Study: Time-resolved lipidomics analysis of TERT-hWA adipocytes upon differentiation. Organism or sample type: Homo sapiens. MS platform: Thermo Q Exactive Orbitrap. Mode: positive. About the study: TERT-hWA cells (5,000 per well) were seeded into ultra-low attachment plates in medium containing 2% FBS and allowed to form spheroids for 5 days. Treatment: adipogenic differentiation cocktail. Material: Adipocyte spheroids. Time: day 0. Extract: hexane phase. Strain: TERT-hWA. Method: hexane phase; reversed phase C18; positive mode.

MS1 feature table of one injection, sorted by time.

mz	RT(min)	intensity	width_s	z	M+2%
977.7905	32.68	1.3e5	11	-	-
346.0096	32.68	1.3e5	11	-	-
1011.7838	32.68	1.3e5	8	-	-
982.8032	32.68	1.2e5	11	-	-
358.2508	32.68	1.2e5	11	-	-
264.9286	32.68	1.2e5	11	-	-
1084.7828	32.68	1.1e5	8	-	-
1079.7730	32.68	9.7e4	8	-	-
1050.7904	32.68	9.3e4	8	-	-
468.8910	32.68	8.4e4	11	-	-
1048.7566	32.68	8.2e4	16	-	-
1058.7759	32.68	8.1e4	13	-	-
915.3181	32.68	8.1e4	11	-	-
536.8788	32.68	8.1e4	11	-	-
255.9782	32.68	7.2e4	8	-	-
1045.7768	32.68	6.9e4	11	-	-
399.1782	32.68	6.9e4	16	-	-
1116.7445	32.68	6.6e4	16	-	-
1126.7646	32.68	6.3e4	11	-	-
287.0895	32.68	5.3e4	16	-	-
252.1446	32.72	9.0e4	11	-	-
849.8041	32.72	5.8e4	11	-	-
917.7907	32.72	5.7e4	11	-	-
747.8233	32.72	5.1e4	11	-	-
985.7789	32.77	3.4e4	11	1	-
314.0980	32.82	4.2e4	16	-	-
252.1600	32.82	3.4e4	30	-	-
442.8706	32.86	9.8e4	19	-	-
510.8582	32.86	7.9e4	16	-	-
578.8457	32.86	7.2e4	16	-	-
646.8330	32.86	5.3e4	14	-	-
714.8209	32.86	4.3e4	14	-	-
782.8094	32.86	4.1e4	14	-	-
444.8657	32.86	3.6e4	19	-	-
850.7973	32.86	3.5e4	11	-	-
918.7843	32.86	2.9e4	11	-	-
512.8535	32.86	2.8e4	13	-	-
648.8280	32.86	2.0e4	14	-	-
306.8953	32.90	9.2e4	22	-	-
374.8829	32.90	7.9e4	19	-	-
308.8908	32.90	3.8e4	19	-	-
376.8782	32.90	2.7e4	16	-	-
580.8408	32.90	2.5e4	13	-	-
644.8338	32.90	2.1e4	19	-	-
545.8970	32.90	1.9e4	16	-	-
832.8228	32.90	1.9e4	14	-	-
383.3317	32.90	1.8e4	38	-	-
409.9220	32.90	1.8e4	25	-	-
712.8206	32.90	1.7e4	16	-	-
341.9339	32.90	1.5e4	25	-	-
584.8026	32.95	2.9e4	19	-	-
266.1017	32.95	2.6e4	27	-	-
696.8475	32.95	2.4e4	25	-	-
754.8134	32.95	2.4e4	16	-	-
764.8350	32.95	2.4e4	19	-	-
576.8461	32.95	2.4e4	22	-	-
303.8978	32.95	2.2e4	19	-	-
822.8005	32.95	2.1e4	16	-	-
652.7900	32.95	2.0e4	19	-	-
766.7808	32.95	1.9e4	16	-	-
505.8626	32.95	1.9e4	14	-	-
507.8611	32.95	1.8e4	14	-	-
720.7779	32.95	1.8e4	11	-	-
890.7882	32.95	1.8e4	14	-	-
274.9427	32.95	1.7e4	33	-	-
369.8873	32.95	1.5e4	27	-	-
788.7649	32.95	1.5e4	11	-	-
466.8797	32.95	1.3e4	27	-	-
550.8524	33.00	4.2e4	25	-	-
714.7791	33.00	4.0e4	19	-	-
628.8605	33.00	3.6e4	25	-	-
494.8311	33.00	3.6e4	25	-	-
562.8190	33.00	3.4e4	25	-	-
618.8396	33.00	3.2e4	22	-	-
448.8274	33.00	2.9e4	27	-	-
686.8268	33.00	2.7e4	22	-	-
782.7653	33.00	2.7e4	19	-	-
516.8150	33.00	2.7e4	22	-	-
630.8064	33.00	2.6e4	22	-	-
850.7525	33.00	2.3e4	16	-	-
698.7939	33.00	2.1e4	19	-	-
918.7406	33.00	1.8e4	14	-	-
838.7795	33.00	1.7e4	19	-	-
273.9460	33.00	1.6e4	33	-	-
496.8283	33.00	1.5e4	22	-	-
428.8399	33.00	1.5e4	30	-	-
371.8856	33.00	1.4e4	19	-	-
410.9170	33.00	1.4e4	14	-	-
342.9297	33.00	1.3e4	22	-	-
450.8233	33.00	1.2e4	14	-	-
336.2025	33.00	1.2e4	115	-	-
280.1757	33.00	1.0e4	74	-	-
510.8162	33.04	8.2e4	30	-	-
578.8041	33.04	6.4e4	25	-	-
482.8653	33.04	4.6e4	27	1	-
646.7919	33.04	4.6e4	25	-	-
380.8396	33.04	3.1e4	35	-	-
770.7935	33.04	1.9e4	25	-	-
458.8020	33.04	1.8e4	30	-	-
720.7360	33.04	1.5e4	14	-	-
760.7694	33.04	1.5e4	25	-	-
526.7898	33.04	1.4e4	19	-	-
398.8917	33.04	1.3e4	27	-	-
594.7779	33.04	1.3e4	16	-	-
636.7633	33.04	1.3e4	19	-	-
314.8474	33.04	1.2e4	33	-	-
453.8623	33.04	1.2e4	14	-	-
445.8302	33.04	1.1e4	27	-	-
704.7499	33.04	9.9e3	19	-	-
414.8778	33.09	5.7e4	30	-	-
312.8521	33.09	2.6e4	41	-	-
584.7613	33.09	2.5e4	25	-	-
652.7493	33.09	2.1e4	22	-	-
454.7839	33.09	1.3e4	49	-	-
844.7360	33.09	1.2e4	11	-	-
828.7564	33.09	1.1e4	14	-	-
606.8665	33.09	1.1e4	25	-	-
346.8896	33.13	6.7e4	38	1	-
420.8344	33.13	3.3e4	30	-	-
488.8208	33.13	2.1e4	30	-	-
390.8143	33.13	1.8e4	28	-	-
692.7820	33.13	1.4e4	19	-	-
472.8367	33.13	1.3e4	17	-	-
522.7718	33.13	1.2e4	17	-	-
650.7907	33.13	1.1e4	22	-	-
377.8417	33.13	1.1e4	49	-	-
376.8352	33.13	1.1e4	28	-	-
330.9040	33.13	1.1e4	33	-	-
267.2324	33.13	1.1e4	85	-	-
434.7963	33.13	1.1e4	28	-	-
718.7787	33.13	9.6e3	19	-	-
472.7957	33.18	1.5e4	33	-	-
544.8345	33.18	1.4e4	66	-	-
776.7485	33.18	1.4e4	30	-	-
538.8790	33.18	1.2e4	41	-	-
404.8486	33.18	1.1e4	33	-	-
656.7471	33.18	1.0e4	19	-	-
254.1394	33.18	9.1e3	30	-	-
278.9017	33.22	6.5e4	55	-	-
352.8459	33.22	4.0e4	55	-	-
351.8550	33.22	1.1e4	49	-	-
538.1647	33.22	8.1e3	27	-	-
330.8636	33.27	3.3e4	55	-	-
402.9036	33.27	2.0e4	60	-	-
476.8487	33.27	1.8e4	49	-	-
646.7307	33.27	1.6e4	74	-	-
470.8918	33.27	1.5e4	76	-	-
398.8130	33.27	1.2e4	19	-	-
348.8870	33.27	1.1e4	33	-	-
612.8234	33.27	1.1e4	44	-	-
280.8989	33.27	1.1e4	38	-	-
354.8431	33.27	9.8e3	19	-	-
262.9163	33.27	9.6e3	36	-	-
270.9717	33.32	2.6e4	60	-	-
386.7961	33.32	1.6e4	60	-	-
408.8603	33.32	1.1e4	27	-	-
696.7882	33.32	1.1e4	41	-	-
251.9408	33.32	1.0e4	30	-	-
309.8546	33.32	9.1e3	41	-	-
307.2475	33.32	8.6e3	19	-	-
680.8102	33.32	8.3e3	27	-	-
355.2896	33.32	8.3e3	17	-	-
312.1662	33.36	1.0e4	66	-	-
526.7681	33.36	9.3e3	19	-	-
404.8081	33.41	1.2e4	41	-	-
258.9302	33.41	1.2e4	60	-	-
686.7655	33.45	8.1e3	19	-	-
388.7914	33.45	8.0e3	25	-	-
334.9157	33.50	1.4e4	66	-	-
638.7027	33.50	1.2e4	52	-	-
482.8036	33.50	1.2e4	52	-	-
634.7577	33.54	1.4e4	90	-	-
496.7692	33.54	1.4e4	101	-	-
660.6848	33.54	1.2e4	66	-	-
325.8971	33.54	1.1e4	79	-	-
432.2393	33.54	7.5e3	25	-	-
265.1806	33.54	7.2e3	19	-	-
498.7831	33.59	1.3e4	85	-	-
276.2331	33.59	8.7e3	41	-	-
348.8369	33.59	7.3e3	16	-	-
518.7519	33.63	2.2e4	76	-	-
525.8649	33.63	1.7e4	93	-	-
292.9429	33.63	1.4e4	87	-	-
328.2855	33.63	1.0e4	30	-	-
497.8325	33.63	8.9e3	44	-	-
338.2184	33.63	8.5e3	44	-	-
622.7387	33.68	1.2e4	71	-	-
704.6493	33.68	1.1e4	55	-	-
270.1709	33.68	1.1e4	60	-	-
376.2704	33.68	1.0e4	19	-	-
287.8616	33.68	9.5e3	52	-	-
260.0020	33.68	9.3e3	46	-	-
388.2346	33.68	8.8e3	41	-	-
414.7761	33.68	8.2e3	60	-	-
379.9376	33.72	1.5e4	95	-	-
316.9295	33.72	1.0e4	38	-	-
624.7328	33.72	9.7e3	68	-	-
316.0029	33.72	9.7e3	27	-	-
652.6880	33.72	9.5e3	33	-	-
418.2453	33.72	7.9e3	24	-	-
566.7708	33.77	1.6e4	98	-	-
342.9634	33.77	1.3e4	76	-	-
578.6904	33.77	1.1e4	41	-	-
356.8494	33.77	1.1e4	57	-	-
376.8214	33.77	1.0e4	44	-	-
338.2545	33.77	1.0e4	60	-	-
688.6829	33.77	9.5e3	38	-	-
341.8621	33.77	9.2e3	68	-	-
714.7201	33.77	8.9e3	33	-	-
256.2642	33.77	8.8e3	19	-	-
392.2294	33.77	7.8e3	16	-	-
416.9076	33.81	1.4e4	87	-	-
315.9088	33.81	1.2e4	85	-	-
283.8674	33.81	1.1e4	60	-	-
374.2183	33.81	9.0e3	36	-	-
255.1225	33.81	7.8e3	25	-	-
439.8301	33.86	1.4e4	82	-	-
282.9056	33.86	1.2e4	85	-	-
556.7081	33.86	1.1e4	57	-	-
328.1513	33.86	8.1e3	41	-	-
514.7557	33.91	1.1e4	79	-	-
354.9371	33.91	1.0e4	49	-	-
516.6994	33.91	9.4e3	38	-	-
328.2340	33.91	8.8e3	33	-	-
296.8747	33.91	8.6e3	46	-	-
385.8128	33.91	8.1e3	19	-	-
446.7660	33.95	1.1e4	74	-	-
362.2548	33.95	1.0e4	46	-	-
282.2078	33.95	9.7e3	71	-	-
356.2441	34.00	8.7e3	46	-	-
360.9064	34.04	1.3e4	52	-	-
347.9656	34.04	1.2e4	65	-	-
486.7572	34.04	1.0e4	33	-	-
568.7149	34.04	9.8e3	71	-	-
702.7453	34.04	9.3e3	55	-	-
293.2112	34.04	9.3e3	16	-	-
337.8908	34.04	9.3e3	49	-	-
345.8612	34.04	8.8e3	46	-	-
276.1448	34.04	8.3e3	16	-	-
372.2389	34.04	8.1e3	22	-	-
358.2231	34.09	1.1e4	96	-	-
364.8623	34.09	9.8e3	44	-	-
433.8203	34.13	1.3e4	68	-	-
252.9977	34.13	9.2e3	33	-	-
526.7668	34.13	8.7e3	30	-	-
329.8889	34.18	1.1e4	55	-	-
618.7762	34.18	9.6e3	71	-	-
274.2382	34.18	9.2e3	27	-	-
290.2848	34.18	8.8e3	27	-	-
276.2329	34.23	1.0e4	35	-	-
431.8580	34.23	9.0e3	30	-	-
453.8012	34.27	1.1e4	46	-	-
726.6315	34.32	1.1e4	68	-	-
698.7334	34.32	8.1e3	27	-	-
311.8691	34.41	1.3e4	74	-	-
696.7884	34.41	1.1e4	38	-	-
276.1447	34.41	7.7e3	22	-	-
342.2284	34.45	1.0e4	98	-	-
515.8335	34.45	1.0e4	24	-	-
370.8188	34.50	9.5e3	98	-	-
428.7785	34.54	1.1e4	71	-	-
476.3076	34.54	1.1e4	44	-	-
386.2541	34.54	1.0e4	27	-	-
582.7436	34.59	1.1e4	87	-	-
600.6725	34.59	8.8e3	90	-	-
656.7471	34.68	1.1e4	33	-	-
270.2070	34.68	1.1e4	107	-	-
